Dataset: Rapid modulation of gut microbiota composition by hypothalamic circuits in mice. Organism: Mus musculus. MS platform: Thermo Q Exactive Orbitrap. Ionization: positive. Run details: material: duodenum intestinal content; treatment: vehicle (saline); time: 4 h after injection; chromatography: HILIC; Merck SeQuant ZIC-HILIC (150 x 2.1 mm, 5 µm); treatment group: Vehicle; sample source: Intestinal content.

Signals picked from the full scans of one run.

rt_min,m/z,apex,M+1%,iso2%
10.24,117.0679,1.2e6,-,-
10.24,320.1811,4.6e5,-,-
10.24,361.2078,2.8e5,-,-
10.24,148.0969,2.7e5,-,-
10.24,517.2976,2.4e5,-,-
10.24,143.0814,2.1e5,-,-
10.24,347.1920,1.8e5,-,-
10.24,782.5679,1.6e5,-,-
10.24,387.2231,1.5e5,-,-
10.24,428.2498,1.0e5,-,-
10.30,82.0481,1.1e6,6,-
10.30,115.0867,7.7e5,-,-
10.30,387.2599,3.3e5,-,-
10.30,257.1605,1.9e5,-,-
10.30,787.6019,1.4e5,-,-
10.30,357.3552,7.4e4,-,-
10.30,784.5833,5.9e4,-,-
10.35,64.0160,1.5e6,-,-
10.35,196.0969,1.4e6,-,-
10.35,141.0658,1.2e6,-,-
10.35,128.0706,8.3e5,-,-
10.35,460.2221,4.9e5,-,-
10.35,176.0917,3.1e5,-,-
10.35,105.0677,2.8e5,-,-
10.35,247.1287,2.0e5,-,-
10.35,318.1656,1.8e5,-,-
10.35,320.1705,1.5e5,-,-
10.35,212.0949,1.3e5,-,-
10.40,309.1376,1.4e6,-,-
10.40,175.1076,1.4e6,-,-
10.40,132.0968,5.3e5,-,-
10.40,201.1234,2.0e5,-,-
10.40,75.0999,7.2e4,-,-
10.46,187.1076,1.6e6,-,-
10.46,205.1005,1.4e6,-,-
10.46,127.0502,1.1e6,-,-
10.46,105.0423,1.1e6,-,-
10.46,165.0771,1.1e6,-,-
10.46,79.0291,7.1e5,-,-
10.46,94.0526,6.6e5,-,-
10.46,357.2492,6.4e5,-,-
10.46,204.1342,4.9e5,-,-
10.46,88.1121,4.6e5,-,-
10.46,303.1662,2.9e5,-,-
10.46,154.0861,2.6e5,-,-
10.51,67.0418,7.1e5,-,-
10.51,108.0682,6.8e5,-,-
10.51,207.0798,4.4e5,-,-
10.51,354.3366,2.0e5,-,-
10.51,521.5112,1.9e5,-,-
10.56,184.0941,1.4e6,-,-
10.56,60.0809,1.0e6,-,-
10.56,144.0655,7.2e5,-,-
10.56,60.0805,7.0e5,-,-
10.56,100.1116,4.4e5,-,-
10.56,276.1552,2.9e5,-,-
10.56,92.1102,2.8e5,-,-
10.56,120.0557,2.7e5,-,-
10.56,155.0815,2.6e5,-,-
10.56,92.0019,2.0e5,-,-
10.56,329.3239,1.8e5,-,-
10.62,162.0974,8.8e5,-,-
10.62,219.1337,6.9e5,-,-
10.62,162.0869,4.5e5,-,-
10.62,162.1403,4.0e5,-,-
10.62,260.1603,3.5e5,-,-
10.62,152.0650,3.0e5,-,-
10.67,162.0918,7.0e5,-,-
10.67,780.4387,1.6e5,-,-
10.72,176.1282,7.5e5,-,-
10.72,284.0294,6.2e5,-,-
10.77,103.0866,5.3e5,-,-
10.77,63.0573,4.4e5,-,-
10.77,175.1079,3.9e5,-,-
10.77,64.0645,3.2e5,-,-
10.77,62.0472,2.5e5,-,-
10.77,106.9506,1.8e5,-,-
10.82,79.9919,1.3e6,-,-
10.82,80.0094,5.0e5,-,-
10.82,152.0704,1.4e5,-,-
10.88,458.7701,1.9e6,-,-
10.88,376.8064,1.3e6,-,-
10.88,542.7317,1.3e6,-,-
10.88,460.7679,1.0e6,-,-
10.88,80.0086,6.3e5,-,-
10.88,544.7299,6.2e5,-,-
10.88,626.6923,5.1e5,-,-
10.88,294.8430,4.1e5,-,-
10.88,210.8820,3.2e5,-,-
10.93,80.9868,9.5e5,-,-
10.93,150.0761,3.0e5,-,-
10.99,148.0038,7.0e5,-,-
10.99,185.9599,4.3e5,-,-
10.99,157.0973,3.2e5,-,-
10.99,119.0923,6.0e4,-,-
11.04,74.0965,1.8e6,-,-
11.04,63.0636,1.6e6,-,-
11.04,130.1591,1.6e6,-,-
11.04,76.0758,1.6e6,-,-
11.04,141.0659,1.0e6,-,-
11.04,116.1070,9.8e5,-,-
11.04,88.1121,5.6e5,-,-
11.04,127.1229,5.4e5,-,-
11.04,156.1019,4.9e5,-,-
11.04,126.0550,4.6e5,-,-
11.04,172.1331,4.3e5,-,-
11.04,206.1175,4.1e5,-,-
11.04,310.1759,3.8e5,-,-
11.04,142.0863,3.4e5,-,-
11.04,121.0644,3.3e5,-,-
11.04,147.0764,3.3e5,-,-
11.04,160.1332,3.3e5,-,-
11.04,130.1226,2.9e5,-,-
11.04,142.1228,2.9e5,-,-
11.04,128.0707,2.9e5,-,-
11.04,130.0499,2.5e5,-,-
11.04,146.1652,2.2e5,-,-
11.04,111.0442,2.2e5,-,-
11.04,190.0896,2.2e5,-,-
11.04,131.1180,2.1e5,-,-
11.04,201.1233,2.0e5,-,-
11.04,129.0659,1.8e5,-,-
11.04,128.0817,1.7e5,-,-
11.04,136.0756,1.4e5,-,-
11.04,113.0710,1.3e5,-,-
11.09,123.0552,1.8e6,6,-
11.09,162.0761,1.6e6,-,-
11.09,215.1389,1.5e6,-,-
11.09,215.0695,1.5e6,-,-
11.09,64.0159,1.4e6,-,-
11.09,152.0221,1.0e6,-,-
11.09,146.0812,6.6e5,-,-
11.09,203.1390,5.2e5,-,-
11.09,148.0969,5.2e5,-,-
11.09,432.2451,4.0e5,-,-
11.09,204.1343,2.8e5,-,-
11.09,347.1921,2.6e5,-,-
11.09,139.0865,1.9e5,-,-
11.09,225.0980,1.9e5,-,-
11.09,204.1230,1.3e5,-,-
11.09,164.0918,1.3e5,-,-
11.09,209.0921,7.2e4,-,-
11.15,688.1561,6.3e5,-,-
11.15,87.0441,4.8e5,-,-
11.15,86.0600,4.7e5,-,-
11.15,213.1234,4.6e5,-,-
11.15,177.1022,4.1e5,-,-
11.15,758.5693,4.1e5,-,-
11.15,116.0748,3.4e5,-,-
11.15,158.1176,3.0e5,-,-
11.15,117.0677,3.0e5,-,-
11.15,121.0645,2.6e5,-,-
11.15,786.5998,2.6e5,-,-
11.15,408.3109,1.9e5,-,-
11.15,108.0575,1.5e5,-,-
11.15,116.0372,1.4e5,-,-
11.15,75.0756,1.1e5,-,-
11.20,239.1026,7.7e5,-,-
11.20,172.0308,4.4e5,-,-
11.20,121.0810,3.9e5,-,-
11.20,93.0587,3.6e5,-,-
11.20,243.1701,2.0e5,-,-
11.20,114.0551,1.5e5,-,-
11.25,258.0641,4.5e5,-,-
11.25,116.1045,1.6e5,-,-
11.30,87.0786,1.5e6,-,-
11.30,72.0552,1.4e6,-,-
11.30,90.0504,8.1e5,-,-
11.30,285.1280,7.7e5,-,-
11.30,111.0917,6.5e5,-,-
11.30,115.0503,5.2e5,-,-
11.30,127.0866,2.3e5,-,-
11.35,175.1073,5.9e5,-,-
11.35,249.1554,3.3e5,-,-
11.35,141.1022,2.6e5,-,-
11.35,90.0426,2.3e5,-,-
11.35,129.1039,2.3e5,-,-
11.35,144.0808,1.9e5,-,-
11.41,156.0721,2.0e6,-,-
11.41,176.1135,1.9e6,-,-
11.41,133.0318,1.0e6,-,-
11.41,345.1878,8.5e5,-,-
11.41,76.0394,6.8e5,-,-
11.41,152.0540,6.8e5,-,-
11.41,245.1354,4.1e5,-,-
11.41,129.1049,3.1e5,-,-
11.41,232.1289,1.8e5,-,-
11.41,103.0542,1.3e5,-,-
11.46,115.0696,1.7e6,-,-
11.46,188.1281,5.1e5,-,-
11.46,182.9852,4.4e5,-,-
11.46,138.0489,2.0e5,-,-
11.46,521.5119,1.3e5,-,-
11.46,118.0649,1.2e5,-,-
11.46,306.2790,1.0e5,-,-
11.46,142.1169,7.0e4,-,-
11.51,171.0764,5.9e5,-,-
11.51,149.0577,5.7e5,-,-
11.51,60.0811,3.8e5,-,-
11.51,132.1074,2.7e5,-,-
